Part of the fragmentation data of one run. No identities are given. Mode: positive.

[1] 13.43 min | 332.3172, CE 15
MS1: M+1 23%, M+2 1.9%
83.0886,0.009
91.0566,0.238
92.0597,0.016
124.9209,0.011
147.8208,0.013
240.2617,0.588
240.9412,0.008
241.2647,0.070
310.7146,0.012
332.3174,1.000

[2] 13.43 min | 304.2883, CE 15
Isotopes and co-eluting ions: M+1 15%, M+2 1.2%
58.0677,0.066
91.0562,0.232
212.2329,0.526
213.2391,0.081
232.1255,0.037
242.7924,0.037
287.2140,0.031
287.7903,0.032
290.1721,0.044
304.2889,1.000

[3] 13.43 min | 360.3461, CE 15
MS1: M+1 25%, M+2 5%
88.1128,0.020
91.0566,0.203
92.0597,0.045
170.0954,0.023
268.2906,0.554
269.2944,0.063
270.0598,0.022
284.1526,0.026
343.7069,0.024
360.3459,1.000

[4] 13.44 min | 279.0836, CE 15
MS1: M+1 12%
81.0367,0.069
145.0216,0.101
163.0711,0.067
173.0501,0.162
183.0327,0.106
201.0428,1.000
219.1300,0.058
234.1749,0.063
264.1479,0.066
279.0834,0.719

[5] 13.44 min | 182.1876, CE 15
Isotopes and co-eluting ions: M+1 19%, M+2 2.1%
95.0620,0.710
98.1022,0.500
123.0672,0.710
166.1230,0.474
168.0438,0.710
182.1865,1.000

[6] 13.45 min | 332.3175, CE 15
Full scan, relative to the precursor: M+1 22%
66.0201,0.012
77.0375,0.015
91.0570,0.160
92.0581,0.011
95.9191,0.011
216.0110,0.033
240.2616,0.442
241.2648,0.043
297.1794,0.012
332.3173,1.000

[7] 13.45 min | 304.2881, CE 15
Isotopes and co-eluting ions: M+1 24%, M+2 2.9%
91.0562,0.260
98.9426,0.367
108.0693,0.055
136.9660,0.042
212.2307,0.280
212.2398,0.066
213.2402,0.093
232.0920,0.058
298.2355,0.198
304.2878,1.000

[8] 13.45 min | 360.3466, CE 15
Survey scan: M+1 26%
91.0570,0.203
184.0942,0.033
197.0961,0.020
228.0821,0.056
238.2507,0.021
265.8179,0.020
268.2903,0.444
269.2947,0.080
270.2968,0.043
360.3461,1.000

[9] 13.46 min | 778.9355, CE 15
174.0560,1.000
237.8073,0.727
402.2111,0.854
407.7993,0.872
546.4815,0.829
602.9783,0.829
676.2706,0.752
682.8348,0.846
712.0637,0.983
724.5499,1.000

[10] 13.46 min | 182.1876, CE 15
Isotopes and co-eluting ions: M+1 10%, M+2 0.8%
81.9586,0.313
83.0867,0.349
95.0241,0.410
106.0651,1.000
123.9814,0.337
126.0927,0.289
168.1361,0.337

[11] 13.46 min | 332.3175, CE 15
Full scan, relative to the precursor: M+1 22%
58.0677,0.011
79.0556,0.011
91.0569,0.224
92.0596,0.013
240.2621,0.462
240.7896,0.007
241.2648,0.072
278.8739,0.007
293.1379,0.006
332.3173,1.000

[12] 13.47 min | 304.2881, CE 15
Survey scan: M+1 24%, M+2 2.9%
91.0563,0.257
116.0572,0.036
132.0805,0.057
136.1113,0.044
149.1202,0.026
178.9616,0.029
212.2308,0.557
213.2388,0.043
245.1239,0.031
304.2882,1.000

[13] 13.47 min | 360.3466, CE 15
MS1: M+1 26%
91.0546,0.031
91.0589,0.046
155.0677,0.032
165.0703,0.029
200.1144,0.036
268.2034,0.034
268.2913,0.511
269.2959,0.095
276.2308,0.025
360.3464,1.000

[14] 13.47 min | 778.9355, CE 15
129.1037,0.670
213.1307,0.691
332.1939,0.598
562.9224,0.649
659.9239,0.804
682.8295,0.948
722.3939,0.784
724.4253,0.928
772.3448,1.000
772.6385,0.619

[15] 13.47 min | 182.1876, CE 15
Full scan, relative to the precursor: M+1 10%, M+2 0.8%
113.0158,0.519
113.1098,0.322
139.0509,0.423
182.1855,1.000

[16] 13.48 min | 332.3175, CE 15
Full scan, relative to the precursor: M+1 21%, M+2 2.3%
50.9981,0.025
67.0249,0.025
86.1119,0.021
91.0568,0.241
92.0599,0.017
151.9128,0.043
240.2619,0.539
241.2632,0.048
242.2724,0.015
332.3169,1.000

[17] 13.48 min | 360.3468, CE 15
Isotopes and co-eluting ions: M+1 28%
91.0568,0.146
133.0857,0.019
177.9636,0.116
268.2911,0.511
269.1556,0.028
269.2953,0.066
270.3024,0.022
291.1842,0.017
308.2154,0.018
360.3459,1.000

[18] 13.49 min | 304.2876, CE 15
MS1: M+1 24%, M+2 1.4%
57.9844,0.032
91.0565,0.239
132.0366,0.074
136.0289,0.159
162.7962,0.037
166.9220,0.085
188.0708,0.058
212.2319,0.550
213.2342,0.067
304.2897,1.000

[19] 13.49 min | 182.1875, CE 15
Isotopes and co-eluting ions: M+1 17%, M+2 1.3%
55.0600,0.387
83.0903,0.624
105.0111,0.482
106.0664,0.210
109.9928,0.376
112.9593,0.482
122.0736,1.000
137.0529,0.282

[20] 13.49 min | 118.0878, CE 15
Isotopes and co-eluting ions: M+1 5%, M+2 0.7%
118.0641,1.000

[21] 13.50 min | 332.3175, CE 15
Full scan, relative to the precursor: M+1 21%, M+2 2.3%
58.0680,0.009
91.0571,0.221
92.0596,0.019
240.1943,0.006
240.2618,0.445
241.2637,0.086
242.2673,0.008
263.8053,0.007
278.8730,0.008
332.3177,1.000

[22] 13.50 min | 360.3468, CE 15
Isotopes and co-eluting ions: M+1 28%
85.0980,0.048
91.0577,0.164
226.2127,0.024
232.8125,0.026
255.2452,0.052
268.2898,0.392
269.2984,0.062
281.8631,0.026
329.2271,0.025
360.3458,1.000

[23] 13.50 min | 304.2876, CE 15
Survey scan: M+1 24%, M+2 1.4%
50.0398,0.174
58.0684,0.101
72.0844,0.041
91.0562,0.339
201.0708,0.031
203.8400,0.036
212.2332,0.432
212.9797,0.056
213.2338,0.087
304.2870,1.000

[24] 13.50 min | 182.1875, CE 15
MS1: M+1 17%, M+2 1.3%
111.0659,1.000
132.0172,0.315
180.0087,0.667

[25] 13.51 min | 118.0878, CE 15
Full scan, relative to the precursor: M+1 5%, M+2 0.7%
59.0758,0.386
100.2415,1.000
118.0845,0.596

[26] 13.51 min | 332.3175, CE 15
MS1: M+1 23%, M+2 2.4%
91.0569,0.168
91.9826,0.068
92.0597,0.017
111.9158,0.024
150.9177,0.013
177.9026,0.026
194.1524,0.013
240.2617,0.395
241.2657,0.076
332.3170,1.000

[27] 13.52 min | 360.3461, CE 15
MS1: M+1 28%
85.9680,0.026
91.0570,0.127
136.1130,0.029
216.1665,0.026
252.2256,0.027
268.2912,0.456
269.2923,0.098
310.6822,0.027
313.7265,0.021
360.3478,1.000

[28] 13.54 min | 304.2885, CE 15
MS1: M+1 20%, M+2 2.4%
85.1037,0.076
91.0566,0.174
92.0600,0.050
208.1362,0.030
212.2339,0.491
213.2346,0.165
213.2388,0.072
291.2401,0.037
291.9452,0.031
304.2892,1.000

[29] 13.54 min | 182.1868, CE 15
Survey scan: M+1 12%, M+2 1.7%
55.0584,0.965
69.0480,1.000
122.0824,0.436
122.0998,0.487
166.0768,0.847
166.1215,0.821
171.1434,0.432

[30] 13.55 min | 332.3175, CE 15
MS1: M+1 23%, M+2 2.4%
65.0420,0.014
91.0571,0.259
92.0598,0.042
202.1517,0.011
228.1545,0.015
240.2620,0.522
241.2661,0.087
241.8307,0.012
242.2693,0.012
332.3184,1.000

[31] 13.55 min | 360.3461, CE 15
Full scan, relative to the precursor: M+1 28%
91.0571,0.297
92.0614,0.022
124.1224,0.032
222.1755,0.025
261.7283,0.031
268.2905,0.547
269.2954,0.102
270.2979,0.024
289.7277,0.020
360.3476,1.000

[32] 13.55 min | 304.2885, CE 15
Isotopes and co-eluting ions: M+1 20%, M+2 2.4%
91.0571,0.378
92.0613,0.034
139.1148,0.066
156.0638,0.071
198.9195,0.028
212.2326,0.555
213.2371,0.085
271.1927,0.033
289.2151,0.052
304.2896,1.000

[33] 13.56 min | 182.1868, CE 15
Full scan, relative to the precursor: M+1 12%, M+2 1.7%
97.0854,0.849
182.1864,1.000

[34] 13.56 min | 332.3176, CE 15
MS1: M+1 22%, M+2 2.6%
58.0686,0.021
74.0613,0.016
91.0572,0.206
146.1303,0.026
195.1857,0.029
221.0725,0.026
240.2616,0.610
241.2653,0.145
273.0022,0.025
332.3166,1.000

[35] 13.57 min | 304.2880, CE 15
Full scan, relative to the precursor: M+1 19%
91.0572,0.289
93.0738,0.191
185.0966,0.062
212.2304,0.167
212.2349,0.385
213.2359,0.113
230.2396,0.153
254.8408,0.074
290.1744,0.078
304.2889,1.000

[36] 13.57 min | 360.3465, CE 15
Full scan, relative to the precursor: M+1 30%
91.0560,0.207
147.1205,0.059
183.0309,0.054
268.2919,0.464
269.2939,0.200
281.0114,0.040
303.1659,0.034
316.9128,0.090
360.3417,0.399
360.3471,1.000

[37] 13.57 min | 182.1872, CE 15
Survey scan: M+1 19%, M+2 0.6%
83.9081,1.000
93.0589,0.286
107.0619,0.190
139.9981,0.333
165.9586,0.298
168.0500,0.560
168.1126,0.262

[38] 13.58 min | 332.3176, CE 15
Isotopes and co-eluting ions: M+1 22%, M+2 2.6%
91.0571,0.211
92.0603,0.007
167.9732,0.026
235.1848,0.011
240.2620,0.468
241.2654,0.125
262.0763,0.008
278.8772,0.007
321.7986,0.007
332.3180,1.000

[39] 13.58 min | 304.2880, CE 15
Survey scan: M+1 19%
91.0566,0.205
91.0603,0.065
92.0601,0.041
93.0606,0.039
97.0771,0.039
116.0504,0.044
198.9114,0.046
212.2343,0.561
213.2363,0.130
304.2863,1.000

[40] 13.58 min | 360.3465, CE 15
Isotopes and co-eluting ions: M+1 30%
91.0566,0.127
183.1151,0.016
195.0836,0.020
268.2914,0.327
269.2896,0.054
270.7858,0.016
300.1708,0.024
329.9439,0.020
340.3044,0.016
360.3462,1.000

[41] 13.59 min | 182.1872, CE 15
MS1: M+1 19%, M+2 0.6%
100.1146,1.000
106.0642,0.667
110.0728,0.389

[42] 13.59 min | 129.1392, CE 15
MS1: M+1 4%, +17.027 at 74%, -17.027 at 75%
85.0868,1.000

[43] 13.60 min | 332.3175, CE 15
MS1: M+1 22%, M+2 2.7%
71.9246,0.025
91.0564,0.178
92.0598,0.026
116.8803,0.027
153.1882,0.033
208.2113,0.044
240.2617,0.531
241.2657,0.104
285.0843,0.027
332.3177,1.000

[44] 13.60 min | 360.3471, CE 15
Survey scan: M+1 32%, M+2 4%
68.0057,0.022
91.0572,0.175
110.0969,0.022
132.8311,0.164
160.0750,0.021
234.1439,0.020
268.2894,0.229
268.2949,0.172
269.2963,0.049
360.3474,1.000

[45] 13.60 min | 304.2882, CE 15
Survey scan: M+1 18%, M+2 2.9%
91.0567,0.289
119.0700,0.043
130.0659,0.042
212.2323,0.602
213.2372,0.075
217.2637,0.040
227.9771,0.043
262.2023,0.035
290.1933,0.045
304.2881,1.000

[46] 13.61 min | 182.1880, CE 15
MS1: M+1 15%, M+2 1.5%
91.9680,0.617
100.1135,0.489
129.0242,0.404
138.0886,1.000
169.0669,0.298

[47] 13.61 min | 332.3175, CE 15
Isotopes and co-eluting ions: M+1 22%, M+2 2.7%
65.0430,0.020
91.0564,0.226
92.0597,0.010
147.0748,0.008
240.2616,0.529
240.7880,0.010
241.2659,0.137
242.2646,0.015
278.8724,0.008
332.3170,1.000

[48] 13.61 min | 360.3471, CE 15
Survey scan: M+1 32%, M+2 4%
91.0568,0.058
145.1002,0.018
196.0717,0.021
251.1430,0.030
268.2906,0.437
269.2909,0.046
269.2988,0.019
270.2978,0.018
304.1505,0.020
360.3464,1.000

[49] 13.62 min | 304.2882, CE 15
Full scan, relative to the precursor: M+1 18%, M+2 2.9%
65.0408,0.047
91.0568,0.336
107.0862,0.050
135.0910,0.047
160.1145,0.051
161.0641,0.047
212.2332,0.949
213.2301,0.099
261.1506,0.072
304.2887,1.000

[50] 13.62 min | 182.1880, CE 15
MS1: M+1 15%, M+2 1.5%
79.0570,0.459
143.0626,1.000
165.0950,0.277
167.1162,0.984
175.1926,0.477
182.1879,0.227

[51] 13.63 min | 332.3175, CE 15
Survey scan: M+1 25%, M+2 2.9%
74.9997,0.020
91.0567,0.248
92.0600,0.021
152.1894,0.015
176.0499,0.021
191.1844,0.015
240.2622,0.551
241.2652,0.091
304.2907,0.048
332.3168,1.000

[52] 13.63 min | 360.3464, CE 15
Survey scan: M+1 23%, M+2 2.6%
91.0560,0.126
130.1574,0.041
176.0323,0.031
223.0859,0.112
268.2906,0.271
269.2935,0.076
288.2515,0.045
289.1924,0.029
300.2357,0.034
360.3466,1.000

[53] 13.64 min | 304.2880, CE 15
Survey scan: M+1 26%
91.0576,0.480
92.0587,0.125
133.0732,0.049
160.0778,0.052
207.8726,0.246
212.2337,0.627
213.2370,0.047
226.9232,0.048
287.0223,0.051
304.2888,1.000

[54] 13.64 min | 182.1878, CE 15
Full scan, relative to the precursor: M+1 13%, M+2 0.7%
56.2715,0.434
81.1929,0.244
98.0959,0.385
123.0044,0.282
173.3606,1.000
182.1868,0.910

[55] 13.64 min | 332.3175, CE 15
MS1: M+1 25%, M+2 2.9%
58.0679,0.006
91.0573,0.196
92.0584,0.007
92.0628,0.011
240.2619,0.519
241.2673,0.130
243.1072,0.011
287.8114,0.007
288.1682,0.007
332.3175,1.000

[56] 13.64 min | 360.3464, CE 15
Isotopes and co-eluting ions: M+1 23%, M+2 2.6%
91.0559,0.220
230.1180,0.022
243.0929,0.026
252.2195,0.023
268.2917,0.403
269.2954,0.102
270.2987,0.027
271.2393,0.022
302.0346,0.022
360.3475,1.000

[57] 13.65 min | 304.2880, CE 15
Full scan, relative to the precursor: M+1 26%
91.0581,0.151
133.1022,0.043
141.0724,0.035
197.1013,0.044
212.2327,0.617
213.2337,0.064
250.9163,0.124
251.1110,0.035
268.0775,0.038
304.2879,1.000

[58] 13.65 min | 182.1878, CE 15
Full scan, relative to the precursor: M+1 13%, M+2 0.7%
100.1156,0.647
121.8597,0.500
138.0876,0.441
165.1004,0.441
167.0708,1.000
169.0569,0.765
182.1862,0.941

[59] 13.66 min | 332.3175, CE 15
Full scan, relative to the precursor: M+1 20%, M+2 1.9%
52.0660,0.013
52.9426,0.015
55.0247,0.096
91.0569,0.169
95.9761,0.029
137.0883,0.022
180.7877,0.015
240.2616,0.495
241.2652,0.112
332.3170,1.000

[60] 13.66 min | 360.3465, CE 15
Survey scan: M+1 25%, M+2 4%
91.0564,0.258
109.0766,0.021
147.9474,0.052
175.0701,0.031
268.2903,0.427
269.2890,0.046
269.2953,0.054
270.2959,0.044
346.1618,0.087
360.3466,1.000

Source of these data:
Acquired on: Waters SYNAPT G2-S
